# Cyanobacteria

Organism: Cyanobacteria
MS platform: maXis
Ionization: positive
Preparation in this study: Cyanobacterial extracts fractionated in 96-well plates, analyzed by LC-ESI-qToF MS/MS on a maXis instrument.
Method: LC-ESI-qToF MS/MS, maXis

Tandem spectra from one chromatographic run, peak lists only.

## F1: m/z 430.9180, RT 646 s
mass/charge abundance
429.313 26
428.422 7
428.348 6
428.298 8
428.239 5
415.255 6
413.269 7
362.922 9
326.348 6
294.941 6
276.984 5
265.965 6
252.875 6
243.047 5
227.955 8
226.953 100
158.965 13
131.070 5

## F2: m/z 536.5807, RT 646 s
mass/charge abundance
536.576 100
534.573 8
534.334 6
533.848 6
494.526 7
489.314 5
488.240 6
453.834 7
453.805 5
398.922 5
352.352 6
333.954 5
313.169 5
285.297 7
284.348 6
284.295 13
265.964 9
254.286 5

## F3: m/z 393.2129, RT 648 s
mass/charge abundance
393.209 100
391.202 12
390.262 6
362.194 8
329.241 6
312.022 7
179.066 6
158.964 6

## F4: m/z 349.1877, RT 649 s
mass/charge abundance
349.185 100
347.289 7
347.245 6
347.212 7
347.175 10
251.155 6
170.993 6
154.010 6
127.148 8

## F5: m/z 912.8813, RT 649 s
mass/charge abundance
842.856 10
537.911 10
522.599 12
496.574 13
495.568 42
494.566 100
492.568 9
479.225 11
430.907 13
404.918 9
367.028 10
350.222 9
294.931 9
265.961 9
226.953 50
160.118 9
132.988 9
69.052 10

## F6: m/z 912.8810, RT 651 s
mass/charge abundance
909.646 8
869.088 6
608.864 6
522.594 9
498.556 6
496.575 14
495.571 36
494.734 8
494.566 100
492.567 6
362.926 10
335.116 7
300.967 8
227.201 6
226.948 22
197.977 6
165.017 6
164.909 5

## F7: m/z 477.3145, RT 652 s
mass/charge abundance
477.308 100
475.791 27
475.473 39
475.295 27
474.462 37
474.357 39
460.283 25
459.286 30
446.277 25
441.295 43
360.866 30
345.012 28
320.201 30
271.837 28
242.302 27
228.266 25
209.034 26
122.098 39

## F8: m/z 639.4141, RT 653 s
mass/charge abundance
639.405 100
637.377 11
636.382 6
603.924 7
591.311 6
572.323 6
570.313 8
569.314 12
441.303 6
437.210 6
388.258 7
375.203 6
269.258 6
227.948 6
226.952 14
190.098 6
158.959 9
108.083 6

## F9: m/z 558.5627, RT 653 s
mass/charge abundance
558.556 100
555.309 11
551.881 8
521.850 7
516.515 12
446.231 7
422.887 8
420.774 8
378.220 7
362.942 9
294.940 7
285.146 7
281.903 9
236.869 7
226.951 10
136.113 12
129.985 8
118.046 9

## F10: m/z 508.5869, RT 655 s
mass/charge abundance
508.580 100
506.570 3
444.249 3
442.301 7
441.297 22
438.263 3
437.226 3
420.268 3
389.848 3
357.257 4
349.183 4
256.261 4
227.278 3
205.159 3
184.896 3
168.077 3
158.964 3
156.074 3

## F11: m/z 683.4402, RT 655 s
mass/charge abundance
683.431 100
680.464 7
639.410 7
613.342 10
449.866 6
440.804 8
430.914 8
406.946 7
362.949 8
289.101 7
265.967 7
265.144 6
226.952 8
216.929 7
215.128 7
177.106 7
144.929 8
129.991 9

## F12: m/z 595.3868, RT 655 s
mass/charge abundance
595.381 100
593.456 8
554.458 7
553.454 9
525.287 16
513.227 7
456.223 7
440.357 9
430.907 10
388.849 11
362.931 11
332.168 7
285.102 7
226.950 20
214.961 7
184.891 7
173.081 7
158.964 10

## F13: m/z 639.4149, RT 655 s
mass/charge abundance
639.408 100
607.401 6
606.440 6
592.303 5
569.315 17
568.873 5
521.455 5
519.258 5
419.118 5
311.289 8
283.260 8
268.961 7
268.824 6
267.091 5
243.931 5
226.947 12
158.963 11
135.117 5

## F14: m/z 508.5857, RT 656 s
mass/charge abundance
508.580 100
506.559 4
506.215 3
505.320 3
469.231 3
443.297 4
442.299 3
441.296 14
440.966 3
439.246 3
438.236 2
437.242 4
271.329 3
254.140 3
226.949 4
185.050 3
129.989 3
127.037 3

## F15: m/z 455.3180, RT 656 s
mass/charge abundance
453.778 29
453.522 28
453.484 48
453.208 39
452.554 30
452.483 100
452.215 25
369.188 24
320.866 56
319.229 21
315.153 28
301.227 24
289.091 21
281.045 21
228.206 32
184.898 31
175.015 27
129.987 23

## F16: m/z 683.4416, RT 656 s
mass/charge abundance
681.528 63
681.413 52
681.365 76
550.755 57
495.261 56
466.554 51
439.221 54
420.206 57
349.101 55
332.171 54
309.125 52
261.116 59
226.949 100
191.106 54
167.008 51
164.141 51
156.081 65
107.967 96

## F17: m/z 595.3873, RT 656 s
mass/charge abundance
595.379 100
593.381 12
592.913 10
554.452 10
553.450 18
526.294 20
525.290 21
460.936 9
449.258 9
419.383 9
331.178 12
323.918 9
294.935 19
252.885 10
227.119 11
226.951 22
184.884 13
142.066 12

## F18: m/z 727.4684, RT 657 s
mass/charge abundance
727.458 100
725.464 12
723.512 6
686.443 10
685.430 10
676.860 5
666.941 6
660.807 5
660.605 5
556.858 5
525.306 5
524.829 5
311.184 6
294.927 5
252.874 11
226.951 5
158.964 6
150.138 5

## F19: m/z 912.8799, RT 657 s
mass/charge abundance
845.953 5
709.683 5
680.904 6
672.771 5
643.431 5
574.047 5
496.574 12
495.711 6
495.567 27
494.566 100
480.542 19
466.540 6
440.953 6
430.912 9
306.907 6
265.961 8
226.950 23
158.959 7

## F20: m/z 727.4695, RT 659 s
mass/charge abundance
725.363 45
686.436 68
685.432 100
661.453 43
655.356 49
592.816 57
514.258 41
498.896 45
422.877 48
344.926 44
320.859 58
317.904 45
284.815 40
271.079 47
265.963 46
252.875 44
226.958 40
158.966 41

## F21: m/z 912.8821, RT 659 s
mass/charge abundance
910.567 10
909.091 8
741.877 8
647.884 8
574.866 8
522.599 11
496.570 11
495.570 35
494.565 100
481.564 12
480.550 22
447.897 8
404.916 7
374.921 9
250.044 9
226.949 30
200.952 7
158.963 7

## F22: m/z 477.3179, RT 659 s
mass/charge abundance
475.355 31
475.306 47
475.223 41
474.468 47
474.352 43
461.033 33
460.268 32
459.282 33
441.300 62
434.346 33
362.924 30
353.980 34
275.162 33
235.093 30
228.268 100
209.044 29
185.156 29
123.115 46

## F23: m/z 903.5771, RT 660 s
mass/charge abundance
901.512 11
770.851 13
634.876 17
566.882 13
481.559 16
472.903 12
430.911 11
420.887 9
372.333 10
362.920 19
352.804 10
315.157 9
287.155 10
275.144 10
226.951 100
226.909 9
163.043 12
158.964 17

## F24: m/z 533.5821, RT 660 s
mass/charge abundance
531.540 38
531.349 68
530.816 32
489.162 32
485.345 28
430.905 30
401.935 30
362.933 42
329.171 32
312.323 30
284.292 41
226.950 100
218.076 29
200.041 30
175.784 28
158.963 87
156.952 36
149.023 28

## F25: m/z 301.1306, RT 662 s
mass/charge abundance
299.220 50
299.192 98
299.140 82
261.125 69
259.285 65
258.283 80
252.869 98
251.198 65
240.238 98
196.976 87
185.890 54
184.888 74
162.912 100
138.098 74
133.086 93

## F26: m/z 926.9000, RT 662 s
mass/charge abundance
922.006 14
877.307 8
796.799 6
583.877 8
522.588 13
517.224 6
496.573 11
495.568 62
494.565 100
442.295 6
405.161 8
380.828 7
362.927 13
320.862 8
294.936 8
226.950 21
158.969 6
142.123 6

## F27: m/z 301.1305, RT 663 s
mass/charge abundance
299.103 61
287.172 47
258.280 49
217.108 60
185.896 60
184.886 100
145.865 52

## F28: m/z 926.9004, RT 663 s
mass/charge abundance
860.533 4
509.580 4
508.575 9
498.816 4
496.574 13
495.569 37
495.152 3
494.670 4
494.566 100
485.139 4
481.547 4
472.940 3
472.897 5
366.897 3
362.922 4
352.899 6
294.939 7
226.951 15

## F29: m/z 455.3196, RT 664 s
mass/charge abundance
455.314 100
453.796 6
453.527 3
453.283 7
452.484 5
436.488 5
436.452 3
414.277 3
320.861 5
304.989 3
300.339 3
291.246 3
276.109 3
258.288 5
240.265 3
228.233 3
216.935 3
206.109 3

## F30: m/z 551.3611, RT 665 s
mass/charge abundance
549.344 64
549.293 29
548.612 40
540.413 31
531.563 33
481.261 100
466.278 31
461.281 31
311.701 29
304.190 28
299.306 29
283.200 33
199.096 30
180.084 36
173.020 32
170.220 34
157.077 33
155.071 33

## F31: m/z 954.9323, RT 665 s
mass/charge abundance
896.256 8
708.299 10
651.877 10
527.401 7
525.404 9
524.603 15
523.599 49
523.337 7
522.599 100
521.590 11
498.888 9
473.962 7
456.322 8
455.316 9
430.909 8
226.952 12
189.094 11
175.115 7

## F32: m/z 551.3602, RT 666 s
mass/charge abundance
551.354 100
549.305 10
548.869 7
518.845 9
508.396 7
481.261 26
468.140 8
466.244 7
465.233 9
331.174 8
322.351 9
320.870 8
286.323 7
282.316 10
215.095 9
213.109 8
130.159 7
122.095 13

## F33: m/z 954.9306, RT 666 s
mass/charge abundance
950.790 10
771.882 11
566.896 14
540.061 11
524.601 20
523.600 43
522.597 100
494.564 12
483.348 9
463.236 9
456.313 9
441.306 9
353.056 9
311.009 8
265.957 9
243.937 13
226.950 43
158.967 10

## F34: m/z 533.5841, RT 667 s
mass/charge abundance
533.578 100
531.353 26
530.414 33
530.318 24
508.265 30
494.559 25
455.311 34
453.785 21
298.177 27
284.296 65
281.297 23
270.316 40
267.003 27
254.284 22
251.809 23
226.950 45
167.108 24
158.961 40

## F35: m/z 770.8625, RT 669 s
mass/charge abundance
702.861 24
634.873 53
566.884 25
500.888 12
499.906 20
498.900 38
496.578 14
495.563 12
494.563 11
431.925 15
430.913 26
362.931 15
314.972 12
294.940 14
265.966 27
226.952 100
205.192 10
158.962 19

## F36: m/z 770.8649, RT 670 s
mass/charge abundance
767.531 17
702.857 16
699.453 16
699.248 17
643.377 17
634.868 17
594.844 16
566.898 40
499.900 23
498.948 22
498.901 38
430.916 67
362.931 27
291.238 15
227.952 33
226.952 100
159.965 17
158.964 24

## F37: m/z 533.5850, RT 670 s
mass/charge abundance
531.346 38
531.271 39
530.328 27
502.265 24
489.804 39
455.312 49
362.924 34
337.146 26
284.293 55
268.301 24
266.274 25
265.959 29
257.272 25
227.953 37
226.952 100
200.865 31
158.967 52
129.992 23

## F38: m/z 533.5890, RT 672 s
mass/charge abundance
531.339 54
519.135 25
492.792 25
491.326 24
471.796 26
456.312 52
453.780 25
424.411 25
333.944 24
301.169 26
284.293 100
242.929 25
226.952 88
216.933 25
184.886 27
183.067 26
165.012 24
161.051 26

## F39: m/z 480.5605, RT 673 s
mass/charge abundance
478.756 20
477.764 14
477.286 14
456.396 14
453.510 14
442.295 25
441.297 100
412.714 15
387.948 16
354.232 15
351.234 13
276.172 14
263.148 15
257.297 15
243.199 16
210.120 21
173.909 19
159.969 14

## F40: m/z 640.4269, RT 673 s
mass/charge abundance
637.557 58
637.376 58
570.312 64
569.308 94
504.923 78
401.925 59
333.958 68
316.905 55
310.312 65
294.940 59
284.263 55
283.263 96
229.139 65
226.951 94
203.124 61
158.960 100
135.004 55
129.986 55

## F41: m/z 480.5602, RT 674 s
mass/charge abundance
479.009 9
478.367 12
477.305 11
465.513 10
442.298 33
441.298 100
419.712 9
343.878 9
343.030 9
307.189 15
294.171 10
256.321 9
240.269 10
233.133 10
226.954 12
209.037 9
171.107 9
141.184 11

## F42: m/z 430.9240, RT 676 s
mass/charge abundance
429.320 24
429.240 5
429.165 4
428.229 4
415.251 5
387.920 5
374.274 4
368.147 5
362.924 6
360.196 4
311.291 7
277.297 5
227.953 8
226.952 100
158.964 11
149.023 7
129.989 4
119.083 4

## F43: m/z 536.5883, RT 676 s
mass/charge abundance
534.576 61
533.574 76
520.580 42
507.304 26
492.330 29
489.152 28
351.155 27
347.181 26
340.829 27
318.787 39
284.292 100
265.960 44
254.285 25
228.958 29
228.224 26
226.951 50
186.184 26
129.985 40

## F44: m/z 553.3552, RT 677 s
mass/charge abundance
553.361 9
551.630 15
551.351 49
550.628 16
550.495 4
508.545 5
499.286 7
498.282 49
497.278 100
465.525 4
442.216 10
441.214 14
421.058 4
377.255 5
367.891 4
282.949 6
226.949 10
164.922 5

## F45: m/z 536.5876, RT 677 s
mass/charge abundance
534.571 84
533.570 95
520.582 53
490.275 34
489.812 36
469.334 59
450.463 36
449.167 35
336.807 51
284.308 44
265.960 100
254.280 47
242.288 34
226.953 62
197.969 35
158.959 35
129.986 66
111.077 32

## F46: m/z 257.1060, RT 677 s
mass/charge abundance
255.184 58
238.050 54
236.890 61
233.889 76
202.132 100
196.095 52
189.087 72
189.051 52
187.051 55
172.090 57
133.091 72
98.095 75

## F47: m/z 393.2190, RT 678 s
mass/charge abundance
391.266 30
391.228 33
391.191 38
390.368 40
390.173 29
387.160 44
349.205 39
325.891 41
325.065 35
227.954 42
226.948 100
172.116 43
158.962 91
150.026 36
149.060 29
149.021 30
135.011 44
92.862 39

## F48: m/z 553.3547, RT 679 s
mass/charge abundance
551.631 17
551.352 100
550.622 33
545.554 8
523.837 8
518.282 11
508.550 8
506.583 8
498.281 19
497.277 49
465.242 8
441.212 12
303.143 14
296.339 10
287.112 10
265.970 8
156.075 9
107.070 10

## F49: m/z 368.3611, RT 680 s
mass/charge abundance
366.295 7
328.355 8
326.342 27
324.335 16
312.333 9
308.330 11
301.216 7
284.320 7
283.320 18
282.315 100
252.873 7
201.037 7
190.903 7
185.888 6
162.996 8
156.152 10
147.998 8
135.053 7

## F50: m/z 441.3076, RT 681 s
mass/charge abundance
439.507 100
439.338 7
439.247 13
438.502 100
438.239 14
430.267 5
384.382 5
376.206 6
334.682 6
332.179 5
275.108 5
268.850 6
232.978 5
231.093 7
226.945 6
214.255 6
186.217 7
169.011 6

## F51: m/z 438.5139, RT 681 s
mass/charge abundance
436.432 78
436.383 68
436.229 80
384.249 83
371.212 76
371.162 46
323.156 68
322.351 80
315.154 59
242.287 67
240.269 78
226.949 65
214.250 67
190.230 67
186.894 83
124.014 100

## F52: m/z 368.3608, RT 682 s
mass/charge abundance
328.345 12
327.346 12
326.339 31
325.334 14
325.130 12
324.338 12
312.336 21
309.340 12
308.701 11
308.326 23
301.127 14
300.978 16
283.325 14
282.316 100
252.875 11
150.822 11
135.004 12
103.976 12

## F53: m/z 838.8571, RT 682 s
mass/charge abundance
835.616 13
771.478 13
770.868 15
702.867 37
566.894 47
494.561 12
470.333 12
430.915 39
369.027 12
362.927 38
331.008 11
312.295 12
310.985 11
291.889 11
240.914 13
228.210 11
226.951 100
157.101 11

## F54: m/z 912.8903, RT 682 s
mass/charge abundance
605.896 8
604.426 6
543.075 5
530.911 5
523.594 7
496.573 12
495.569 36
495.491 6
494.566 100
470.041 5
456.843 5
362.927 11
354.887 6
352.952 5
297.107 6
265.962 14
226.952 13
158.967 9

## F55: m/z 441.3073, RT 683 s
mass/charge abundance
439.507 88
439.242 12
438.503 100
438.237 6
435.907 4
423.344 4
397.309 3
353.348 3
344.266 3
311.003 3
305.034 3
287.125 4
275.112 4
273.135 3
256.289 3
214.265 3
209.045 3
173.076 3

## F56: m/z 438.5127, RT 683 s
mass/charge abundance
436.290 67
436.214 79
369.184 50
353.835 85
315.164 77
301.210 75
285.311 69
284.294 60
268.958 67
253.870 71
226.949 71
215.090 71
214.253 88
172.116 98
165.017 100
135.020 69

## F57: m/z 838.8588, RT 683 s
mass/charge abundance
771.869 8
771.576 8
771.490 11
770.847 9
702.865 32
634.875 8
566.891 23
498.905 11
430.916 14
372.975 7
363.928 7
362.928 12
336.937 8
265.961 13
253.059 7
239.973 7
226.950 100
158.964 13

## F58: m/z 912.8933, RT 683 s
mass/charge abundance
910.674 4
909.623 5
745.490 4
666.929 4
522.592 5
508.956 4
504.919 4
495.570 32
494.566 100
469.273 4
446.894 4
401.225 4
362.928 7
239.979 4
226.952 13
200.952 6
158.964 4
152.965 4

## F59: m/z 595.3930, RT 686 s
mass/charge abundance
593.497 34
593.446 35
593.357 60
592.417 40
556.898 34
550.548 34
527.309 38
526.296 43
525.292 88
509.267 49
506.275 34
362.920 54
305.163 35
294.943 69
282.310 38
252.880 54
226.955 100
158.962 62

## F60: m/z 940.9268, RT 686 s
mass/charge abundance
793.827 10
770.838 13
673.880 13
635.865 10
634.879 15
566.895 15
529.816 10
522.595 52
509.577 12
498.901 12
495.568 33
494.563 100
430.911 37
362.923 23
333.951 13
265.963 26
226.952 73
158.970 12

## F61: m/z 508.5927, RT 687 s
mass/charge abundance
506.539 33
506.333 20
470.335 46
469.330 100
453.790 24
442.874 19
442.302 25
441.303 26
438.237 19
437.229 19
408.207 18
371.256 18
318.203 23
284.330 18
271.159 19
198.996 18
170.962 19
130.158 20

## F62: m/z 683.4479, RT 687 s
mass/charge abundance
663.451 49
613.344 100
606.910 44
501.296 41
498.906 51
481.251 43
443.926 43
441.309 42
430.904 40
407.761 40
339.073 42
315.186 50
287.143 41
265.964 41
245.118 51
243.940 40
242.932 44
158.970 50

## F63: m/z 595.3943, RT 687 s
mass/charge abundance
592.907 18
552.578 18
526.281 25
525.290 100
476.470 18
470.236 19
462.899 19
432.413 18
424.140 18
388.850 40
362.923 26
341.367 19
294.939 22
282.317 19
265.957 29
226.952 22
184.889 19
155.072 22

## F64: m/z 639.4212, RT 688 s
mass/charge abundance
637.355 36
636.406 47
571.329 70
570.320 43
569.321 100
433.958 36
431.920 49
404.921 36
375.215 37
363.930 39
309.300 37
283.266 38
265.964 100
228.953 40
226.953 70
171.063 51
158.961 42
147.155 43

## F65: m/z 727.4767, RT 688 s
mass/charge abundance
725.496 25
725.441 29
703.454 25
686.444 47
685.436 100
635.881 25
524.829 30
494.571 27
474.521 22
469.327 21
430.953 25
367.416 24
332.186 23
265.964 20
227.952 33
226.948 28
209.028 22
122.099 21

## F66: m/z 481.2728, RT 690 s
mass/charge abundance
478.281 13
461.234 14
442.300 12
441.294 100
440.281 12
347.875 13
345.911 15
334.806 12
332.175 11
268.039 13
265.964 13
256.318 11
256.261 26
252.272 13
244.887 12
242.279 13
226.961 13
149.022 13

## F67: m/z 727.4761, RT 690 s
mass/charge abundance
724.487 19
722.472 19
686.437 45
685.432 100
659.382 18
602.334 19
590.733 18
524.812 18
522.839 20
456.843 28
324.901 18
320.871 18
252.886 22
226.948 53
215.999 19
197.980 21
177.120 19
158.962 19

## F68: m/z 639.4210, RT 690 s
mass/charge abundance
637.625 37
637.402 61
637.357 38
636.445 52
636.347 40
603.345 39
569.311 100
448.907 35
437.234 37
431.924 36
401.943 40
348.796 38
284.821 34
283.258 59
265.961 66
229.001 38
227.951 62
226.953 95

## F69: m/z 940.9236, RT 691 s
mass/charge abundance
859.128 10
810.848 10
673.907 11
634.876 15
605.900 11
550.637 10
523.601 23
522.597 29
496.597 16
496.565 22
495.573 48
494.565 100
430.914 19
362.930 20
265.959 16
243.943 14
226.953 63
158.963 13

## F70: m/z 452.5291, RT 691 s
mass/charge abundance
450.756 92
450.491 82
450.257 75
450.206 100
446.259 82
433.170 72
419.262 75
386.238 57
383.076 80
337.115 55
290.223 58
254.289 63
231.011 66
226.946 62
226.255 74
143.108 75
141.125 80
139.001 68

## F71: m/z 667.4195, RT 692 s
mass/charge abundance
665.483 34
664.589 22
621.744 21
499.920 25
498.900 24
430.914 42
392.926 33
362.926 73
309.272 22
302.856 22
294.947 24
283.263 38
257.102 21
228.965 21
227.246 24
226.953 100
158.965 50
108.082 21

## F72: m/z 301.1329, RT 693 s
mass/charge abundance
299.220 86
299.105 100
252.876 49
240.229 45
233.091 54
231.112 61
217.103 41
184.888 33
165.073 41
165.020 74
133.085 53

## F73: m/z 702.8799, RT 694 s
mass/charge abundance
699.416 10
683.543 8
566.886 20
498.899 20
469.928 12
445.352 8
430.914 100
401.935 12
362.924 35
319.105 12
310.217 8
265.961 13
252.879 8
227.958 8
226.952 75
158.965 23
156.991 8
151.030 8

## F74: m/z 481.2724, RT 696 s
mass/charge abundance
479.492 23
478.787 18
478.486 19
478.256 19
444.294 18
442.302 31
441.969 20
441.294 100
412.936 20
411.715 17
411.183 23
397.201 17
344.103 22
307.196 19
226.949 30
215.099 22
188.103 19
105.068 17
